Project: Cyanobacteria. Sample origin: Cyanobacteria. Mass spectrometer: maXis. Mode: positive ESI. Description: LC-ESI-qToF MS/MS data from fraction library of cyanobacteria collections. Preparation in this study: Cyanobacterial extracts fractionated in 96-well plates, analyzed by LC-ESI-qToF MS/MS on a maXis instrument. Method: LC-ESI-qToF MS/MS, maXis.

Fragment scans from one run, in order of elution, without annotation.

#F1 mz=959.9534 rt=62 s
-----
179.954, int 0.081
360.389, int 0.083
365.341, int 0.095
402.873, int 0.083
617.147, int 0.087
673.244, int 0.104
683.769, int 0.081
829.777, int 0.087
957.987, int 0.098
959.962, int 1.000
-----

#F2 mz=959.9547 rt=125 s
-----
279.201, int 0.065
452.864, int 0.075
650.036, int 0.077
710.688, int 0.080
729.091, int 0.087
788.041, int 0.073
835.653, int 0.077
882.744, int 0.081
957.988, int 0.241
959.966, int 1.000
-----

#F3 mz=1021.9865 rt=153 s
-----
256.096, int 0.038
813.290, int 0.048
833.733, int 0.043
853.603, int 0.044
937.601, int 0.042
943.991, int 1.000
944.613, int 0.039
944.995, int 0.161
945.992, int 0.104
953.834, int 0.042
-----

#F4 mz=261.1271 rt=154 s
-----
106.965, int 0.472
134.957, int 0.462
162.977, int 1.000
186.933, int 0.462
194.976, int 0.481
198.931, int 0.585
225.081, int 0.462
244.971, int 0.481
257.145, int 0.472
259.205, int 0.651
-----

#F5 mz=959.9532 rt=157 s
-----
492.831, int 0.739
589.704, int 0.710
719.322, int 0.695
737.765, int 0.623
778.238, int 0.652
826.141, int 0.652
900.683, int 0.667
903.714, int 0.667
956.030, int 0.739
958.005, int 1.000
-----

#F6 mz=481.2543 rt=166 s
-----
178.986, int 0.947
254.017, int 0.912
267.949, int 1.000
303.981, int 0.912
305.210, int 0.947
314.262, int 0.947
349.976, int 1.000
365.429, int 0.965
386.417, int 0.930
458.422, int 0.894
-----

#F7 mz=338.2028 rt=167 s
-----
100.973, int 0.084
133.081, int 0.091
147.107, int 0.088
179.970, int 0.154
186.089, int 0.094
257.266, int 0.099
257.977, int 0.144
296.927, int 0.086
322.169, int 0.089
338.205, int 1.000
-----

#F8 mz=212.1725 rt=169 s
-----
125.986, int 0.290
135.053, int 0.504
152.142, int 0.195
163.963, int 0.290
170.153, int 1.000
171.126, int 0.186
171.159, int 0.332
185.017, int 0.195
186.962, int 0.282
210.164, int 0.244
-----

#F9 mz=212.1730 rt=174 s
-----
110.101, int 0.050
152.143, int 0.291
153.145, int 0.065
162.083, int 0.053
163.144, int 0.054
170.152, int 0.593
171.158, int 0.112
186.925, int 0.054
194.115, int 0.062
212.176, int 1.000
-----

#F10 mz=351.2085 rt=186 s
-----
105.065, int 0.442
215.112, int 0.473
270.136, int 0.481
273.134, int 0.628
302.670, int 0.473
303.129, int 0.581
307.095, int 0.442
332.186, int 0.690
333.221, int 0.481
349.191, int 1.000
-----

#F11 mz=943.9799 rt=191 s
-----
374.190, int 0.086
539.096, int 0.078
579.224, int 0.075
758.810, int 0.073
804.677, int 0.086
808.574, int 0.074
857.849, int 0.075
859.692, int 0.071
894.369, int 0.075
943.991, int 1.000
-----

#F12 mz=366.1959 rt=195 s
-----
155.085, int 0.950
168.073, int 0.912
280.747, int 0.825
287.132, int 0.800
310.215, int 0.800
332.186, int 1.000
338.222, int 1.000
364.203, int 0.775
364.254, int 0.875
364.296, int 0.800
-----

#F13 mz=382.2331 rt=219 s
-----
108.905, int 0.782
138.884, int 0.836
180.008, int 0.836
216.985, int 1.000
250.912, int 0.855
304.218, int 0.855
311.984, int 0.891
318.863, int 0.800
332.182, int 0.946
379.228, int 0.800
-----

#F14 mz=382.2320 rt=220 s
-----
148.072, int 0.242
260.195, int 0.165
274.216, int 0.129
288.226, int 0.162
306.994, int 0.123
318.239, int 1.000
319.243, int 0.177
341.902, int 0.123
343.092, int 0.131
380.291, int 0.137
-----

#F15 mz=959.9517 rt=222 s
-----
393.141, int 0.050
419.017, int 0.046
704.589, int 0.048
791.129, int 0.045
798.992, int 0.044
886.860, int 0.049
906.505, int 0.045
938.125, int 0.043
957.982, int 0.055
959.965, int 1.000
-----

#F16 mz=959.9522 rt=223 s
-----
732.342, int 0.038
785.859, int 0.035
793.959, int 0.035
818.265, int 0.048
843.313, int 0.039
844.180, int 0.045
863.759, int 0.048
909.264, int 0.040
957.989, int 0.100
959.963, int 1.000
-----

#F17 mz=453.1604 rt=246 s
-----
142.152, int 0.052
222.161, int 0.065
290.254, int 0.051
373.217, int 0.059
375.127, int 0.050
392.869, int 0.050
410.900, int 0.050
445.243, int 0.052
450.206, int 0.064
453.165, int 1.000
-----

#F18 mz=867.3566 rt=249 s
-----
453.166, int 1.000
454.170, int 0.319
455.121, int 0.057
455.168, int 0.261
456.169, int 0.067
482.153, int 0.061
554.891, int 0.066
572.789, int 0.052
745.800, int 0.062
753.239, int 0.079
-----

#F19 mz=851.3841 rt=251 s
-----
409.118, int 0.068
437.193, int 1.000
438.196, int 0.284
439.205, int 0.121
478.785, int 0.076
603.307, int 0.069
742.027, int 0.093
743.443, int 0.098
808.004, int 0.268
847.944, int 0.088
-----

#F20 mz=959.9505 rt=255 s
-----
158.963, int 0.623
437.211, int 0.676
643.245, int 0.676
662.766, int 0.689
673.245, int 1.000
690.726, int 0.662
821.622, int 0.636
850.676, int 0.611
873.009, int 0.662
884.462, int 0.662
-----

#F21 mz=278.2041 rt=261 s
-----
155.981, int 0.623
181.973, int 0.800
199.105, int 0.647
199.929, int 0.635
213.925, int 0.729
232.970, int 0.612
234.945, int 1.000
242.040, int 0.647
259.975, int 0.859
268.050, int 0.647
-----

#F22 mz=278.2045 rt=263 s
-----
45.036, int 0.933
102.920, int 0.817
161.979, int 1.000
167.088, int 0.817
174.033, int 0.850
180.946, int 0.817
198.957, int 0.817
211.983, int 0.900
221.153, int 0.933
236.088, int 0.916
-----

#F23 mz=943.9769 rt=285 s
-----
240.973, int 0.094
439.178, int 0.081
502.331, int 0.089
736.291, int 0.133
763.456, int 0.081
818.601, int 0.102
840.264, int 0.090
861.292, int 0.087
935.129, int 0.083
943.990, int 1.000
-----

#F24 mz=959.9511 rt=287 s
-----
175.106, int 0.025
179.071, int 0.032
745.207, int 0.031
751.671, int 0.025
797.890, int 0.027
857.531, int 0.030
866.246, int 0.025
919.816, int 0.025
957.973, int 0.043
959.964, int 1.000
-----

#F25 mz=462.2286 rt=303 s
-----
139.133, int 0.825
141.015, int 0.809
303.146, int 0.936
318.011, int 0.873
348.998, int 0.889
356.396, int 0.841
380.870, int 0.809
441.317, int 1.000
442.196, int 0.920
460.294, int 1.000
-----

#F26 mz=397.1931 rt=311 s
-----
135.116, int 0.089
147.030, int 0.080
171.835, int 0.088
185.010, int 0.081
272.925, int 0.091
344.673, int 0.091
373.179, int 0.089
375.768, int 0.110
377.256, int 0.078
397.197, int 1.000
-----

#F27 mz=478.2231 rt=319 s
-----
188.986, int 1.000
286.884, int 0.827
295.703, int 0.965
374.673, int 0.862
383.178, int 0.862
415.709, int 0.879
442.251, int 0.931
451.766, int 0.879
458.296, int 0.827
476.333, int 0.879
-----

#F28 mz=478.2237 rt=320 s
-----
478.234, int 1.000
-----

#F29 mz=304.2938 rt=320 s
-----
86.883, int 0.350
86.935, int 0.274
91.049, int 0.229
206.885, int 0.331
212.236, int 1.000
213.243, int 0.287
227.171, int 0.293
233.926, int 0.274
239.083, int 0.255
272.916, int 0.331
-----

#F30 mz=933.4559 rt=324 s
-----
478.233, int 1.000
479.236, int 0.353
480.230, int 0.444
481.230, int 0.124
-----

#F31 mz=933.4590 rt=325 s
-----
478.233, int 1.000
478.314, int 0.036
479.235, int 0.300
480.232, int 0.413
481.233, int 0.093
-----

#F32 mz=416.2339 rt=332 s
-----
149.019, int 0.114
178.014, int 1.000
295.122, int 0.114
350.915, int 0.114
373.208, int 0.159
398.232, int 0.169
399.234, int 0.133
400.860, int 0.120
413.263, int 0.177
414.270, int 0.159
-----

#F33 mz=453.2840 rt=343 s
-----
195.000, int 0.156
261.033, int 0.161
272.893, int 0.161
320.686, int 0.170
355.811, int 0.141
374.912, int 0.148
413.262, int 0.188
424.225, int 1.000
425.228, int 0.190
450.287, int 0.141
-----

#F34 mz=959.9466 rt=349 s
-----
401.865, int 0.735
496.739, int 0.868
645.754, int 0.765
681.693, int 0.809
763.668, int 0.735
789.186, int 0.735
793.787, int 0.750
854.975, int 1.000
878.278, int 0.794
957.976, int 0.911
-----

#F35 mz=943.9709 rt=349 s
-----
188.068, int 0.708
297.095, int 0.646
464.024, int 1.000
503.193, int 0.615
520.266, int 0.615
616.780, int 0.662
665.215, int 0.631
747.272, int 0.754
787.420, int 0.738
868.478, int 0.615
-----

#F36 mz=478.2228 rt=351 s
-----
91.108, int 0.961
167.998, int 0.904
253.936, int 1.000
255.232, int 0.866
377.004, int 0.846
391.893, int 0.884
401.223, int 0.846
421.982, int 0.866
430.795, int 0.827
439.297, int 0.846
-----

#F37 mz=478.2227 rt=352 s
-----
107.085, int 0.903
175.010, int 0.790
226.955, int 1.000
265.259, int 0.823
302.887, int 0.887
309.242, int 0.855
310.173, int 0.774
351.356, int 0.935
365.811, int 0.855
451.487, int 0.903
-----

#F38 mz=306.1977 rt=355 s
-----
54.014, int 0.087
212.239, int 0.134
230.097, int 0.082
235.002, int 0.090
247.096, int 0.082
260.198, int 0.099
263.905, int 0.090
268.139, int 0.088
304.156, int 0.084
304.298, int 1.000
-----

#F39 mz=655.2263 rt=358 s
-----
135.055, int 0.779
280.171, int 0.433
527.223, int 1.000
539.237, int 0.709
540.225, int 0.638
553.203, int 0.559
568.225, int 0.929
569.243, int 0.590
572.273, int 0.465
600.077, int 0.465
-----

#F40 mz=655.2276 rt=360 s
-----
438.163, int 0.448
523.195, int 1.000
524.233, int 0.469
539.230, int 0.807
551.237, int 0.669
553.197, int 0.524
569.244, int 0.455
611.283, int 0.503
615.910, int 0.434
643.263, int 0.462
-----

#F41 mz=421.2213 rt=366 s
-----
149.022, int 0.545
156.033, int 1.000
226.951, int 0.323
300.154, int 0.349
321.143, int 0.513
356.893, int 0.328
374.176, int 0.302
398.910, int 0.317
404.775, int 0.296
406.290, int 0.370
-----

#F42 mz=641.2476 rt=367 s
-----
166.924, int 0.620
385.183, int 0.660
503.206, int 0.630
531.775, int 0.630
569.242, int 0.680
575.227, int 1.000
630.848, int 0.590
631.153, int 0.620
639.278, int 0.760
639.384, int 0.960
-----

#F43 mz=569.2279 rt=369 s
-----
288.289, int 0.412
415.177, int 0.449
492.220, int 0.397
510.215, int 0.559
525.227, int 1.000
529.492, int 0.412
535.615, int 0.456
540.234, int 0.522
554.219, int 0.721
567.254, int 0.757
-----

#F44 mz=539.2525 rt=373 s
-----
480.477, int 0.493
480.986, int 0.272
489.491, int 0.297
498.495, int 0.574
498.999, int 0.353
507.495, int 1.000
510.006, int 0.214
511.273, int 0.214
528.491, int 0.212
537.251, int 0.204
-----

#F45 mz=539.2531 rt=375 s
-----
439.241, int 0.332
451.223, int 0.453
480.483, int 0.298
498.493, int 0.941
507.496, int 1.000
507.996, int 0.311
509.255, int 0.301
509.984, int 0.261
537.263, int 0.478
537.338, int 0.345
-----

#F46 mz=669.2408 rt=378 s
-----
523.203, int 0.456
524.200, int 0.440
539.225, int 0.918
540.228, int 0.506
551.227, int 0.811
553.212, int 0.575
554.210, int 0.453
568.228, int 1.000
569.234, int 0.648
570.218, int 0.314
-----

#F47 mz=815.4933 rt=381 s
-----
227.153, int 0.688
263.124, int 0.688
349.200, int 0.766
554.143, int 0.719
599.390, int 0.750
621.440, int 0.844
641.810, int 0.969
679.253, int 1.000
762.915, int 0.891
810.974, int 0.750
-----

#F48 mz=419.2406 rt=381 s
-----
149.023, int 1.000
157.035, int 0.517
209.156, int 0.629
300.932, int 0.607
307.236, int 0.539
313.093, int 0.562
317.189, int 0.562
340.091, int 0.517
359.885, int 0.562
390.047, int 0.562
-----

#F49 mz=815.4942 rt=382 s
-----
314.271, int 0.908
376.015, int 1.000
456.147, int 0.796
539.284, int 0.852
621.763, int 0.871
658.681, int 0.833
664.487, int 0.833
734.070, int 0.889
762.453, int 0.833
763.371, int 0.908
-----

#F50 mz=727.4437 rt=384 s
-----
117.127, int 0.686
239.934, int 0.651
318.232, int 0.802
467.792, int 0.709
500.383, int 0.593
563.762, int 0.849
581.835, int 0.605
707.597, int 0.581
724.506, int 1.000
725.503, int 0.663
-----

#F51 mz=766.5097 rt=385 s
-----
225.112, int 0.658
337.289, int 0.781
487.827, int 0.685
506.757, int 0.644
537.376, int 0.877
605.124, int 0.753
688.288, int 0.644
692.896, int 0.699
708.529, int 0.685
766.517, int 1.000
-----

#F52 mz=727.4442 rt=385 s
-----
177.109, int 1.000
329.276, int 0.622
334.200, int 0.700
362.933, int 0.600
599.390, int 0.622
611.206, int 0.667
703.610, int 0.600
724.357, int 0.667
724.620, int 0.633
725.501, int 0.711
-----

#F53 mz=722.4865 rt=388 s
-----
163.061, int 0.512
178.003, int 0.500
270.311, int 0.534
291.243, int 1.000
313.266, int 0.545
391.200, int 0.500
427.290, int 0.500
540.778, int 0.557
546.090, int 0.534
597.267, int 0.534
-----

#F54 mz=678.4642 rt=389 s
-----
221.149, int 0.396
235.121, int 0.406
353.270, int 0.432
552.285, int 0.423
554.725, int 0.478
586.223, int 0.378
608.960, int 0.441
651.447, int 0.487
676.237, int 0.432
678.474, int 1.000
-----

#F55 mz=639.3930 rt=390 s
-----
226.951, int 0.661
288.150, int 0.461
315.295, int 0.452
549.274, int 0.478
553.295, int 1.000
577.302, int 0.478
588.654, int 0.452
605.252, int 0.496
636.388, int 0.496
636.428, int 0.757
-----

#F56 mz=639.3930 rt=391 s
-----
177.121, int 0.744
213.109, int 0.744
215.081, int 0.910
226.952, int 1.000
243.139, int 0.718
257.182, int 0.731
301.223, int 0.718
499.890, int 0.744
553.302, int 0.859
623.239, int 0.910
-----

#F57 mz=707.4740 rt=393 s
-----
109.099, int 1.000
158.959, int 0.880
168.936, int 0.965
285.242, int 0.827
324.856, int 0.931
357.706, int 0.845
368.034, int 0.931
392.863, int 0.931
450.481, int 0.880
694.150, int 0.931
-----

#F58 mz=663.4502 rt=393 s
-----
140.072, int 0.603
186.070, int 0.662
289.151, int 0.662
323.101, int 0.618
489.174, int 0.632
555.208, int 0.706
556.217, int 0.912
588.249, int 0.618
645.244, int 0.721
660.511, int 1.000
-----

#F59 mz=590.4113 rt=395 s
-----
291.228, int 0.671
313.271, int 1.000
331.241, int 0.348
335.273, int 0.335
353.274, int 0.335
378.142, int 0.335
495.051, int 0.348
560.624, int 0.323
573.406, int 0.522
588.413, int 0.428
-----

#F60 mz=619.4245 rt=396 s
-----
74.999, int 1.000
111.112, int 0.983
189.121, int 0.931
333.175, int 0.811
344.954, int 1.000
462.807, int 0.741
491.302, int 0.776
533.801, int 0.759
561.246, int 0.759
562.572, int 0.828
-----

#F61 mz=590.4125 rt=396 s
-----
133.084, int 0.797
135.120, int 0.831
163.150, int 0.915
209.012, int 0.763
251.209, int 0.831
297.799, int 0.797
509.064, int 1.000
512.847, int 0.949
587.859, int 0.797
588.408, int 0.882
-----

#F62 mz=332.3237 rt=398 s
-----
91.057, int 1.000
158.977, int 0.442
214.912, int 0.394
217.012, int 0.500
240.267, int 0.683
241.267, int 0.414
267.153, int 0.404
274.345, int 0.404
293.186, int 0.452
309.319, int 0.567
-----

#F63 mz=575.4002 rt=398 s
-----
134.942, int 0.850
177.117, int 1.000
301.143, int 0.867
321.175, int 0.833
363.189, int 0.850
437.201, int 0.883
483.730, int 0.833
528.498, int 0.983
528.906, int 0.916
565.285, int 0.933
-----

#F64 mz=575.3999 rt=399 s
-----
237.078, int 0.899
247.209, int 0.831
299.164, int 0.882
301.140, int 0.882
302.101, int 0.797
354.206, int 0.847
374.231, int 1.000
400.861, int 0.882
410.365, int 0.814
509.077, int 0.831
-----

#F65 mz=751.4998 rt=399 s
-----
259.078, int 0.793
289.984, int 0.966
326.908, int 0.879
409.978, int 0.828
523.352, int 0.983
579.932, int 0.793
580.262, int 0.862
666.115, int 0.810
711.958, int 1.000
737.494, int 0.828
-----

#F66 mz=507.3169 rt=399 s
-----
127.035, int 1.000
131.081, int 0.580
200.108, int 0.679
205.097, int 0.618
371.159, int 0.716
411.887, int 0.753
429.725, int 0.654
482.235, int 0.630
487.766, int 0.580
504.236, int 0.741
-----

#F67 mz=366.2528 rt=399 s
-----
214.915, int 1.000
223.127, int 0.688
290.117, int 0.885
309.879, int 0.705
312.942, int 0.721
313.887, int 0.721
333.698, int 0.705
340.911, int 0.688
349.301, int 0.786
351.007, int 0.672
-----

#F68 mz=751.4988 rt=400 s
-----
313.275, int 1.000
314.278, int 0.483
335.256, int 0.335
591.498, int 0.381
689.689, int 0.352
711.950, int 0.619
713.951, int 0.358
748.448, int 0.500
749.357, int 0.710
749.513, int 0.642
-----

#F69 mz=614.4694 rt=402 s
-----
133.088, int 0.686
177.116, int 1.000
212.004, int 0.486
302.222, int 0.476
356.822, int 0.600
490.817, int 0.543
594.241, int 0.543
597.464, int 0.552
607.169, int 0.514
612.365, int 0.676
-----

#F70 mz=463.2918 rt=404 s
-----
122.071, int 0.591
148.026, int 0.614
156.077, int 0.675
199.098, int 0.530
227.898, int 0.542
347.128, int 0.591
377.197, int 1.000
388.653, int 0.591
432.292, int 0.627
432.515, int 0.542
-----

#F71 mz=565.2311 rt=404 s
-----
463.237, int 0.299
493.222, int 0.316
494.229, int 0.396
519.242, int 0.471
521.211, int 1.000
522.231, int 0.519
547.236, int 0.605
550.219, int 0.931
551.222, int 0.540
562.416, int 0.374
-----

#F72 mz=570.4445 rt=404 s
-----
207.166, int 0.495
212.059, int 0.680
338.933, int 0.516
371.234, int 0.680
474.880, int 0.546
552.225, int 0.680
553.426, int 0.660
567.263, int 1.000
568.269, int 0.536
570.451, int 0.629
-----

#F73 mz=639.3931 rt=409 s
-----
133.087, int 1.000
233.072, int 0.844
309.194, int 0.844
405.918, int 0.875
450.216, int 0.829
454.390, int 0.875
472.800, int 0.829
575.449, int 0.844
607.375, int 0.813
637.260, int 0.953
-----

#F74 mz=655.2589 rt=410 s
-----
271.016, int 0.903
466.221, int 0.903
491.205, int 0.795
536.247, int 0.880
556.264, int 0.891
568.219, int 0.880
637.300, int 0.795
642.496, int 0.795
653.260, int 1.000
653.426, int 0.759
-----

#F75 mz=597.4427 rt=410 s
-----
247.883, int 0.113
266.171, int 0.106
271.121, int 0.104
289.196, int 0.104
371.165, int 0.100
415.253, int 0.177
510.390, int 0.115
531.384, int 0.171
583.456, int 0.115
595.379, int 1.000
-----

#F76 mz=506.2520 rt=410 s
-----
133.090, int 1.000
177.110, int 0.571
207.103, int 0.571
327.198, int 0.604
370.912, int 0.615
405.890, int 0.571
460.289, int 0.571
486.769, int 0.626
504.235, int 0.846
506.253, int 0.670
-----

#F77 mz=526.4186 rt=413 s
-----
131.078, int 0.383
177.111, int 0.539
195.216, int 0.390
235.118, int 0.412
315.290, int 0.525
327.205, int 0.731
504.713, int 0.404
509.398, int 1.000
510.408, int 1.000
511.408, int 0.482
-----

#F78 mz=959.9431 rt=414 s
-----
259.082, int 0.630
290.188, int 0.554
335.257, int 0.565
598.436, int 0.587
678.315, int 0.565
842.635, int 0.587
928.542, int 0.717
955.516, int 1.000
957.530, int 0.706
957.978, int 0.946
-----

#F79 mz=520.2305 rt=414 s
-----
219.049, int 0.112
226.995, int 0.166
270.315, int 0.112
273.170, int 0.114
451.492, int 0.138
489.491, int 0.143
507.494, int 0.127
517.371, int 1.000
517.737, int 0.117
518.375, int 0.320
-----

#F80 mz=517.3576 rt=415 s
-----
221.149, int 0.895
262.931, int 1.000
306.863, int 0.947
363.190, int 0.930
375.850, int 0.877
414.173, int 0.825
443.392, int 0.842
453.936, int 0.859
497.024, int 0.895
511.745, int 0.877
-----

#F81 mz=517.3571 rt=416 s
-----
165.093, int 0.945
207.034, int 0.852
223.116, int 0.741
259.178, int 0.796
399.878, int 0.815
465.274, int 0.815
478.239, int 0.759
480.497, int 1.000
507.507, int 0.778
515.380, int 0.945
-----

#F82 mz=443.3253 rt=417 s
-----
178.019, int 0.545
189.042, int 0.455
283.262, int 0.529
286.885, int 0.471
331.292, int 0.455
394.850, int 0.529
407.199, int 0.446
441.077, int 0.446
441.302, int 1.000
441.338, int 0.661
-----

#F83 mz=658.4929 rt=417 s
-----
177.115, int 0.879
242.928, int 0.811
246.087, int 0.827
323.030, int 0.879
398.796, int 0.966
538.212, int 0.845
573.908, int 1.000
589.148, int 0.827
635.247, int 0.845
656.335, int 1.000
-----

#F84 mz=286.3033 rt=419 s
-----
146.136, int 0.388
204.143, int 0.382
220.085, int 0.338
220.936, int 0.593
237.088, int 0.388
245.282, int 0.388
249.081, int 0.338
283.282, int 0.376
284.300, int 0.854
284.333, int 1.000
-----

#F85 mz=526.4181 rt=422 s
-----
177.117, int 0.166
274.178, int 0.159
315.287, int 0.169
327.202, int 0.222
358.004, int 0.136
377.332, int 0.134
471.815, int 0.136
509.404, int 1.000
510.403, int 0.460
523.589, int 0.146
-----

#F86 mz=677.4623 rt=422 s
-----
161.095, int 1.000
165.093, int 1.000
166.054, int 0.981
271.174, int 0.882
289.152, int 0.863
295.099, int 0.941
448.908, int 0.863
556.204, int 0.922
562.767, int 0.882
658.223, int 0.961
-----

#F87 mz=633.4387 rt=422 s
-----
263.118, int 0.729
306.073, int 0.779
362.932, int 0.830
492.796, int 0.763
523.101, int 0.796
538.744, int 0.865
547.349, int 0.779
595.573, int 0.932
631.345, int 0.983
631.434, int 1.000
-----

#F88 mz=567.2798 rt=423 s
-----
133.087, int 0.882
226.951, int 0.720
256.768, int 0.424
261.066, int 0.526
479.222, int 0.483
493.254, int 0.670
494.273, int 0.509
516.150, int 0.432
553.430, int 0.576
565.362, int 1.000
-----

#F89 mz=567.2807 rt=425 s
-----
158.957, int 0.451
394.211, int 0.469
436.271, int 0.558
437.827, int 0.451
479.198, int 0.522
490.184, int 0.451
549.227, int 0.442
553.433, int 0.921
564.282, int 0.496
565.369, int 1.000
-----

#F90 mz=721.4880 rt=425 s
-----
282.102, int 0.771
329.087, int 0.771
343.146, int 0.771
409.158, int 0.689
494.388, int 0.656
506.419, int 0.689
548.185, int 0.853
590.788, int 0.722
678.623, int 0.771
718.489, int 1.000
-----

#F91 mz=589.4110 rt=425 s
-----
95.086, int 0.413
187.147, int 0.384
261.214, int 0.464
313.273, int 0.877
323.052, int 0.348
333.103, int 0.420
335.254, int 1.000
368.830, int 0.464
409.714, int 0.333
450.479, int 0.370
-----

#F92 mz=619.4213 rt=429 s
-----
183.209, int 0.639
266.978, int 0.602
284.202, int 0.759
395.378, int 0.964
453.132, int 0.687
457.419, int 1.000
502.303, int 0.650
532.779, int 0.627
555.830, int 0.711
616.427, int 0.867
-----

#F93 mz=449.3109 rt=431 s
-----
188.105, int 0.634
370.897, int 0.659
390.749, int 0.695
395.006, int 0.707
396.764, int 0.707
410.186, int 0.647
435.355, int 1.000
441.689, int 0.671
445.796, int 0.720
447.298, int 0.720
-----

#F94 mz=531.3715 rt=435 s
-----
180.916, int 0.947
219.053, int 1.000
225.128, int 0.982
278.121, int 0.947
295.199, int 1.000
453.145, int 0.947
494.239, int 0.947
510.995, int 0.965
528.419, int 1.000
529.366, int 0.982
-----

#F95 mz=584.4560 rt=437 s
-----
235.155, int 0.650
271.118, int 0.588
346.184, int 0.687
367.021, int 0.575
380.190, int 0.600
384.151, int 0.563
470.813, int 0.575
510.248, int 0.675
521.236, int 0.650
550.250, int 1.000
-----

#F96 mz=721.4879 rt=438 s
-----
89.877, int 0.249
117.136, int 0.271
226.957, int 0.453
241.142, int 0.440
313.268, int 0.338
447.901, int 0.258
465.253, int 0.365
479.375, int 1.000
480.377, int 0.823
539.287, int 0.338
-----

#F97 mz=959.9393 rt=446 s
-----
148.919, int 0.625
218.123, int 0.675
301.136, int 0.650
840.046, int 0.812
892.122, int 0.650
893.443, int 0.688
930.632, int 0.663
955.645, int 0.650
957.486, int 0.962
957.574, int 1.000
-----

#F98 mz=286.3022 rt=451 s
-----
121.902, int 0.127
158.115, int 0.138
168.019, int 0.135
213.078, int 0.138
220.931, int 0.177
258.164, int 0.135
264.101, int 0.167
268.301, int 0.238
284.296, int 0.325
284.329, int 1.000
-----

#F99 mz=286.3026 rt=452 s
-----
122.060, int 0.159
199.015, int 0.146
209.188, int 0.214
220.929, int 0.143
224.898, int 0.143
225.134, int 0.185
233.900, int 0.162
260.921, int 0.153
268.299, int 0.146
284.333, int 1.000
-----

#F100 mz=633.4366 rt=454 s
-----
109.100, int 0.694
226.952, int 0.777
425.234, int 0.680
430.929, int 0.972
459.441, int 1.000
485.744, int 0.667
512.165, int 0.806
546.317, int 0.819
592.222, int 0.708
631.340, int 0.777
-----
